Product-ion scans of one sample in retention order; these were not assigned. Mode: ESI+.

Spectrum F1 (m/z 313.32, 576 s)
95.0855 [4.5]
109.1012 [4.2]
139.0024 [10.9]
156.0657 [4.2]
166.0498 [21.4]
184.0607 [43.8]
240.1230 [33.4]
268.2632 [100.0]
269.2666 [23.1]
313.3211 [53.7]

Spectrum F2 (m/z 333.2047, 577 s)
81.0702 [13.9]
107.0858 [8.3]
109.1014 [13.4]
145.1009 [7.5]
185.1330 [18.1]
271.1694 [7.9]
287.2013 [16.8]
315.1951 [37.6]
316.1975 [13.4]
333.2027 [100.0]

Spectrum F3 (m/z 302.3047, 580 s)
88.0757 [6.6]
95.0855 [2.4]
102.0914 [2.2]
106.0863 [6.4]
133.1013 [1.9]
261.1848 [2.4]
284.2943 [5.0]
285.1842 [2.6]
285.2984 [1.9]
302.3049 [100.0]

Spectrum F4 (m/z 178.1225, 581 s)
91.0543 [15.9]
119.0492 [50.1]
120.0526 [5.5]
150.0270 [1.7]
160.1119 [3.0]
178.1226 [100.0]

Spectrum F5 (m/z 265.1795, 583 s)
87.0443 [8.5]
105.0335 [5.7]
109.1011 [5.1]
129.9876 [5.2]
135.0440 [6.0]
191.1069 [7.5]
209.1169 [12.0]
219.1743 [8.7]
247.1690 [4.5]
265.1794 [100.0]

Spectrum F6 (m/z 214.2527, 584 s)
81.0701 [1.6]
88.0763 [1.2]
95.0856 [3.9]
100.1123 [2.0]
123.0803 [1.3]
127.1119 [1.5]
145.1014 [1.5]
159.1163 [1.2]
197.0973 [1.8]
214.2531 [100.0]

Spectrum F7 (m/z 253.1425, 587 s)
105.0335 [6.3]
175.0754 [95.9]
176.0789 [13.1]
184.8891 [5.8]
207.0806 [11.2]
211.0942 [4.2]
220.0880 [4.4]
235.1118 [100.0]
236.1151 [29.3]
253.1422 [24.0]

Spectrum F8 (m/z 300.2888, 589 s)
100.0757 [82.7]
101.0790 [5.4]
104.0706 [3.3]
282.2787 [9.7]
283.2824 [2.9]
300.2892 [100.0]

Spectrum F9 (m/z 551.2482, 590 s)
230.9932 [5.9]
249.0036 [7.1]
325.2346 [100.0]
326.2381 [24.7]
341.0527 [4.6]
551.2434 [11.9]

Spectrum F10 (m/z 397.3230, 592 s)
109.1011 [4.1]
119.0859 [4.7]
287.2353 [4.5]
304.2610 [12.0]
317.2478 [9.0]
334.2704 [16.8]
357.2032 [12.8]
379.3140 [100.0]
380.3176 [41.0]
397.3263 [26.8]

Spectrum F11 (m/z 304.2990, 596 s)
91.0543 [51.4]
92.0576 [4.4]
212.2373 [28.1]
213.2407 [5.6]
304.2993 [100.0]

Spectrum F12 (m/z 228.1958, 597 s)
81.0701 [54.4]
83.0857 [36.0]
95.0856 [100.0]
97.1012 [28.0]
109.1012 [67.0]
119.0857 [20.0]
130.1591 [28.3]
163.9653 [21.0]
175.1481 [59.4]
193.1589 [25.1]

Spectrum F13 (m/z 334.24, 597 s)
81.0188 [5.9]
94.0266 [3.7]
218.1517 [6.2]
234.1467 [3.5]
246.1466 [100.0]
247.1501 [20.5]
293.1515 [3.7]
299.2001 [6.6]
317.2076 [4.3]
334.2361 [34.6]

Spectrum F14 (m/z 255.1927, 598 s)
81.0703 [0.5]
95.0854 [0.7]
173.1324 [0.5]
195.1373 [0.7]
255.1931 [100.0]

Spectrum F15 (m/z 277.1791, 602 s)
147.0441 [77.0]
148.0474 [8.7]
165.0548 [100.0]
166.0581 [12.8]
203.1066 [19.0]
204.1098 [3.4]
221.1174 [46.8]
222.1210 [8.3]
259.1693 [4.6]
277.1814 [4.2]

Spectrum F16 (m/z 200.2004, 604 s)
83.0857 [0.9]
85.1013 [0.7]
88.0758 [18.7]
89.0789 [0.9]
100.0756 [0.8]
102.0913 [11.2]
103.0946 [0.8]
116.1069 [3.5]
130.1225 [1.0]
200.2007 [100.0]

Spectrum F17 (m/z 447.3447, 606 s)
90.9768 [11.4]
109.1013 [3.3]
117.9594 [6.2]
142.9385 [23.9]
311.1257 [100.0]
312.1286 [22.3]
379.1138 [3.1]
407.2193 [3.1]

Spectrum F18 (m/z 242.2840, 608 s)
85.1013 [16.6]
86.1046 [1.1]
201.2043 [1.2]
242.2843 [100.0]

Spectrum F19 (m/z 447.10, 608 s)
90.9767 [9.4]
117.9596 [4.7]
142.9385 [23.2]
311.1257 [100.0]
312.1281 [14.8]
379.1123 [6.8]

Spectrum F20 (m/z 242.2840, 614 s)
85.1013 [16.6]
86.1047 [1.1]
99.1168 [0.6]
130.1590 [0.5]
242.2843 [100.0]

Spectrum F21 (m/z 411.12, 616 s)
159.1173 [3.6]
343.1317 [100.0]
344.1343 [27.0]
371.1642 [17.2]
371.2157 [4.2]

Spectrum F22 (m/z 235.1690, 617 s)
123.0440 [1.7]
179.1067 [26.7]
180.1101 [4.1]
235.1694 [100.0]

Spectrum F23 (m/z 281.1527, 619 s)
81.0702 [24.0]
83.0858 [22.2]
95.0856 [27.4]
97.1013 [20.9]
135.1168 [18.1]
175.0754 [100.0]
176.0789 [22.6]
263.1432 [87.7]
264.1472 [22.7]
281.1525 [49.7]

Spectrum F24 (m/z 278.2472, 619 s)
81.0701 [100.0]
93.0700 [33.9]
95.0856 [95.3]
107.0856 [32.9]
109.1013 [53.2]
121.1013 [39.5]
123.1169 [30.3]
135.1169 [31.6]
243.2107 [44.6]
261.2211 [64.8]

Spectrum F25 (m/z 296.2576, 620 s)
81.0701 [78.8]
83.0857 [42.3]
93.0700 [47.0]
95.0856 [94.8]
107.0853 [62.5]
109.1013 [82.2]
121.1014 [65.0]
142.1589 [52.3]
261.2214 [41.9]
279.2308 [100.0]

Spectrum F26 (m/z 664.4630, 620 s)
87.0442 [24.5]
89.0598 [100.0]
121.0650 [23.8]
133.0860 [75.2]
147.0806 [13.5]
165.0912 [13.6]
177.1123 [21.8]
233.1901 [27.2]
277.2161 [41.7]
647.4391 [9.8]

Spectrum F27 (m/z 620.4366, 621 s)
87.0442 [19.2]
89.0598 [100.0]
121.0648 [25.4]
133.0860 [73.3]
147.0805 [13.5]
165.0912 [17.4]
177.1124 [22.4]
233.1902 [28.3]
277.2159 [40.0]
603.4113 [13.3]

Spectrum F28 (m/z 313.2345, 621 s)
81.0700 [0.7]
86.0601 [0.7]
95.0855 [1.7]
230.1409 [0.6]
268.2635 [1.7]
268.2973 [0.6]
272.1493 [0.6]
273.1819 [0.6]
279.2315 [0.6]
313.2346 [100.0]

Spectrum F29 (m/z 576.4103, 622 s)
87.0442 [15.5]
89.0598 [100.0]
121.0648 [30.8]
133.0860 [72.9]
165.0912 [23.6]
177.1124 [22.1]
233.1902 [28.8]
277.2160 [43.2]
447.2591 [14.3]
559.3845 [20.8]

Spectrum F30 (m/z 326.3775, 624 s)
81.0701 [1.0]
90.9767 [3.0]
95.0160 [2.8]
98.9843 [0.8]
107.0853 [0.5]
109.1013 [0.5]
186.2216 [7.1]
187.2251 [1.3]
310.3097 [15.8]
326.3777 [100.0]

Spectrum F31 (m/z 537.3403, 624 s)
128.9540 [4.3]
129.9875 [10.6]
140.0686 [25.3]
224.1749 [3.3]
281.2953 [12.6]
282.2777 [28.3]
283.2833 [3.6]
357.1454 [4.7]
364.6712 [3.2]
537.3417 [100.0]

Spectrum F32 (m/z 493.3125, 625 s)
81.0704 [1.4]
87.0442 [1.7]
95.0855 [1.3]
145.1024 [1.3]
357.1470 [32.1]
358.1488 [11.9]
367.1524 [1.4]
404.3104 [1.3]
425.1339 [4.4]
493.3134 [100.0]

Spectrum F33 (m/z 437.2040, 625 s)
80.9478 [73.2]
89.0598 [94.9]
90.9765 [77.6]
95.0857 [91.8]
107.0856 [58.3]
109.1009 [84.3]
123.0807 [56.4]
184.8878 [57.3]
210.1862 [100.0]
369.1499 [90.2]

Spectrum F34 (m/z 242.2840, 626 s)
85.1014 [14.3]
86.1046 [1.0]
107.9668 [0.6]
184.8891 [1.1]
242.2843 [100.0]

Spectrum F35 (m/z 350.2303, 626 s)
81.0188 [56.6]
94.0265 [20.8]
108.0419 [7.4]
109.1013 [6.8]
150.0891 [18.8]
165.1128 [7.4]
194.1152 [100.0]
195.1184 [14.2]
204.1363 [9.3]
205.1435 [28.2]

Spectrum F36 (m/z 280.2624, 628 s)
81.0700 [98.8]
83.0857 [59.1]
95.0855 [100.0]
97.1013 [39.3]
109.1012 [69.3]
123.1167 [38.5]
133.1010 [41.2]
245.2263 [56.9]
263.2364 [56.3]
280.2630 [42.6]

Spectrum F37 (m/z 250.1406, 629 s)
182.8945 [3.8]
204.1359 [76.8]
205.1392 [13.1]
250.1410 [100.0]

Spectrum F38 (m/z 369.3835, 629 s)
95.0854 [3.1]
324.3258 [100.0]
325.3292 [30.7]
369.3840 [58.3]

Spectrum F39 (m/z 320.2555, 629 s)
95.0857 [1.6]
184.8889 [47.8]
252.8756 [5.3]
320.2558 [100.0]

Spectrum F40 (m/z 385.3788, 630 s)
324.3258 [100.0]
325.3293 [32.1]
329.1462 [9.1]
385.3773 [10.8]

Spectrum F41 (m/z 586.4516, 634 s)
85.1013 [17.8]
87.0443 [7.4]
89.0598 [100.0]
117.0910 [8.4]
133.0859 [57.8]
177.1123 [17.6]
221.1393 [4.3]
243.2323 [4.1]
415.2547 [4.9]
569.4310 [5.8]

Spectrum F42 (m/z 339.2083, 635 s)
227.0833 [65.5]
228.0864 [9.3]
283.1453 [100.0]
284.1485 [21.5]
339.2074 [8.1]

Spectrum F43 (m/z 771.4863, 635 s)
90.9767 [5.8]
111.0417 [1.6]
158.9643 [6.5]
226.9516 [13.6]
287.1459 [0.7]
362.9268 [2.2]
430.9150 [1.0]
685.3749 [4.2]
686.3801 [1.6]
771.4867 [100.0]

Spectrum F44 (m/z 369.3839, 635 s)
165.0910 [3.4]
324.3259 [100.0]
325.3290 [30.7]
369.3842 [61.4]

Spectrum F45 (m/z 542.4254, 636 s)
85.1013 [17.4]
87.0441 [6.3]
89.0598 [100.0]
117.0908 [5.0]
133.0859 [61.0]
177.1121 [16.5]
181.1223 [4.7]
243.2314 [5.0]
371.2285 [8.4]
525.3975 [8.3]

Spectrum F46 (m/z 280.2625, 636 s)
81.0701 [91.0]
83.0857 [52.4]
95.0855 [100.0]
97.1012 [38.9]
109.1012 [68.3]
123.1168 [33.3]
133.1011 [35.4]
245.2263 [55.7]
263.2366 [51.5]
280.2629 [36.8]

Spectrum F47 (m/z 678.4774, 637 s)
85.1013 [20.1]
87.0441 [21.0]
89.0597 [100.0]
121.0647 [14.8]
133.0858 [68.5]
147.0804 [9.7]
165.0911 [9.9]
177.1122 [19.4]
247.2054 [21.4]
291.2312 [28.0]

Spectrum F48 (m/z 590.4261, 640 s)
85.1013 [22.9]
87.0442 [14.1]
89.0598 [100.0]
121.0648 [26.0]
133.0859 [72.6]
165.0911 [17.0]
177.1122 [21.3]
247.2055 [22.9]
291.2313 [34.3]
573.3997 [12.4]

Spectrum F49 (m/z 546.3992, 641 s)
85.1013 [22.5]
89.0598 [100.0]
121.0648 [36.6]
133.0859 [72.1]
165.0911 [24.4]
177.1123 [22.1]
247.2055 [22.6]
291.2314 [32.6]
403.2325 [18.4]
529.3733 [16.6]

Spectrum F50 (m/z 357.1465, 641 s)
81.0701 [1.4]
88.0758 [1.2]
95.0857 [1.7]
109.1011 [2.1]
135.1168 [0.8]
282.2780 [0.8]
317.2084 [0.8]
339.2289 [2.1]
340.3578 [1.7]
357.1472 [100.0]

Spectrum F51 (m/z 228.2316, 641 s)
83.0857 [0.8]
85.1013 [0.7]
88.0758 [12.9]
89.0789 [0.6]
97.1012 [0.6]
100.0756 [0.7]
102.0914 [8.5]
116.1070 [2.8]
130.1226 [1.0]
228.2322 [100.0]

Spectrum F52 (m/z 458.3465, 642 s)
85.1013 [27.9]
89.0598 [96.4]
121.0648 [82.8]
133.0859 [74.4]
165.0911 [56.1]
209.1173 [25.3]
315.1800 [100.0]
316.1833 [23.8]
378.2982 [33.7]
441.3214 [25.8]

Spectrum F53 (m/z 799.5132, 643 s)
90.9767 [1.2]
116.8402 [1.0]
126.8754 [1.0]
162.1396 [1.2]
184.0733 [11.6]
210.2684 [1.2]
226.9521 [1.6]
357.1465 [1.7]
591.6631 [1.5]
799.5177 [100.0]

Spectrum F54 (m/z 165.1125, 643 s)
83.0605 [7.0]
84.0445 [3.6]
107.0604 [7.5]
124.0869 [100.0]
125.0710 [8.7]
125.0820 [5.1]
148.0869 [11.9]
165.1135 [8.8]

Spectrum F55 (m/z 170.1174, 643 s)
79.0544 [48.6]
89.0710 [19.6]
93.0700 [79.8]
100.1121 [23.1]
107.0855 [75.1]
111.0804 [22.3]
125.0961 [47.2]
135.0804 [100.0]
153.0910 [33.9]
170.1174 [16.0]

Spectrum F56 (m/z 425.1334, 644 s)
357.1473 [100.0]
358.1506 [26.5]

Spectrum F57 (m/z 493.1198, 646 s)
89.0597 [4.6]
281.1354 [4.0]
357.1473 [100.0]
358.1508 [27.7]
365.1935 [14.2]
366.1951 [3.7]
425.1355 [5.0]
425.2147 [79.3]
426.2178 [23.4]

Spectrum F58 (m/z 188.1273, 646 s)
79.0544 [7.5]
81.0700 [6.3]
83.0857 [29.2]
97.1012 [100.0]
98.1045 [9.7]
100.1120 [4.8]
107.0855 [16.6]
125.0961 [88.7]
126.0994 [10.5]
142.1227 [20.1]

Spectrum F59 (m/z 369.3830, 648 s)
227.1277 [4.3]
257.1295 [4.0]
313.1912 [3.6]
324.3257 [100.0]
325.3289 [31.6]
369.3844 [61.2]

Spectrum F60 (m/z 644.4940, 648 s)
85.1015 [15.2]
87.0442 [9.0]
89.0598 [100.0]
90.0631 [5.8]
100.1122 [4.8]
117.0910 [8.7]
133.0859 [56.0]
177.1122 [19.4]
242.2843 [6.0]
257.2478 [6.3]

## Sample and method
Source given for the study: environmental samples
Mass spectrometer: Q Exactive
Study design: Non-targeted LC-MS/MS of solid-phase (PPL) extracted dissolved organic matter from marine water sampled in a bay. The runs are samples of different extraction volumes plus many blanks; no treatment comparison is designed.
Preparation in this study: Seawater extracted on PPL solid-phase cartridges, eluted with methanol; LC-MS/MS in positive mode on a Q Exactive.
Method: positive mode
Material: seawater dissolved organic matter
Extract: PPL solid-phase extraction
Dataset: Marine DOM Hawaii K-Bay Survey
